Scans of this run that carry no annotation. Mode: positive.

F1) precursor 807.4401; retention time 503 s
Dominant (> 50 %):
108.0625 / 803.5955 / 805.5643 / 807.4487
Intermediate (15–50 %):
226.9551 / 235.1237 / 243.9422 / 392.3108 / 536.8814 / 652.6046 / 742.9358 / 770.8599 / 777.5051 / 800.1320

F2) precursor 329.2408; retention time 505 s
Dominant (> 50 %):
329.2419
Minor (≤ 15 %):
92.0607 / 94.0632 / 156.8953 / 194.8528 / 285.2808 / 286.2694 / 286.3190 / 287.2830 / 296.2234 / 304.2932 / 305.2939 / 327.1487 / 327.1919

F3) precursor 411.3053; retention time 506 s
Dominant (> 50 %):
411.3092
Intermediate (15–50 %):
409.3196
Minor (≤ 15 %):
124.0279 / 201.1708 / 271.0961 / 294.9301 / 301.1421 / 318.9641 / 341.2062 / 345.2141 / 347.7555 / 359.2485 / 409.2109 / 409.3819

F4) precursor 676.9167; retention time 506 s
Dominant (> 50 %):
642.4169 / 642.9262 / 643.4198
Intermediate (15–50 %):
350.1871 / 352.2945 / 409.7667 / 535.4505 / 559.1439 / 576.0377 / 605.0646 / 642.6870 / 644.4592 / 658.7502 / 664.1658

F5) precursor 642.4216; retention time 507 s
Dominant (> 50 %):
642.4214
Intermediate (15–50 %):
576.8837 / 639.9655
Minor (≤ 15 %):
307.2561 / 329.2292 / 329.2545 / 355.2369 / 577.2231 / 577.4575 / 605.8630 / 608.4278 / 608.9090 / 608.9483 / 631.9200

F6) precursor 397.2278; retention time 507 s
Dominant (> 50 %):
329.2404
Intermediate (15–50 %):
262.9141 / 265.1844 / 325.8829 / 328.2477 / 330.2447 / 335.2985 / 354.2997 / 395.3044 / 397.2319
Minor (≤ 15 %):
323.7988 / 328.9981 / 347.0916 / 354.1724

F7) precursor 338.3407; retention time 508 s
Dominant (> 50 %):
303.3056 / 321.3125
Intermediate (15–50 %):
198.1927 / 213.2224 / 268.2594 / 272.8655 / 275.2807 / 277.2854 / 282.2822 / 331.1927 / 336.1483 / 336.1885
Minor (≤ 15 %):
109.1016 / 323.9494

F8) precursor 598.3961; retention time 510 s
Dominant (> 50 %):
598.3990
Intermediate (15–50 %):
158.9615 / 226.9592 / 263.1081 / 311.2875 / 320.6945 / 323.8780 / 395.8829 / 461.2729 / 506.8124 / 576.0435 / 595.4888 / 595.9114 / 596.4216

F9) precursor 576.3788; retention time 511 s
Dominant (> 50 %):
576.3816
Intermediate (15–50 %):
88.8712 / 134.0186 / 235.1301 / 254.1434 / 302.8894 / 442.8621 / 507.3145 / 548.6807 / 551.6871 / 565.3933 / 565.8944 / 574.4128
Minor (≤ 15 %):
343.2245

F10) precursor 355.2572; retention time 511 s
Dominant (> 50 %):
313.2920 / 331.2981 / 353.2896
Intermediate (15–50 %):
101.0469 / 129.9374 / 141.0483 / 216.9174 / 226.9503 / 262.2179 / 285.1791 / 285.2631 / 311.2876 / 314.2971 / 332.3101

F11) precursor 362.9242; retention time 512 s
Dominant (> 50 %):
158.9608 / 226.9502
Intermediate (15–50 %):
95.0678 / 138.1489 / 147.8774 / 181.1267 / 228.9576 / 251.1570 / 297.2388 / 319.1603 / 347.0403 / 360.2290 / 360.3174 / 361.3208

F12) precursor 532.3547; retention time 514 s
Dominant (> 50 %):
532.3538
Intermediate (15–50 %):
226.9509 / 521.3597 / 529.8568 / 530.3746
Minor (≤ 15 %):
329.2398 / 336.2502 / 395.7079 / 465.2453 / 529.3541 / 529.4893 / 530.2773 / 530.3323 / 530.4835

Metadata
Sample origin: Homo sapiens
Instrument: maXis
Study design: Skin swab samples were collected from 17 facial spots of one volunteer every day for 10 days to map the skin surface chemistry over time. Beauty products used by the subject were also analysed to relate skin molecules to product exposure.
Preparation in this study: Skin swabs extracted in 50% ethanol, analysed by LC-MS/MS on a Bruker maXis qTOF.
Time: day 1
Material: facial skin swab
Data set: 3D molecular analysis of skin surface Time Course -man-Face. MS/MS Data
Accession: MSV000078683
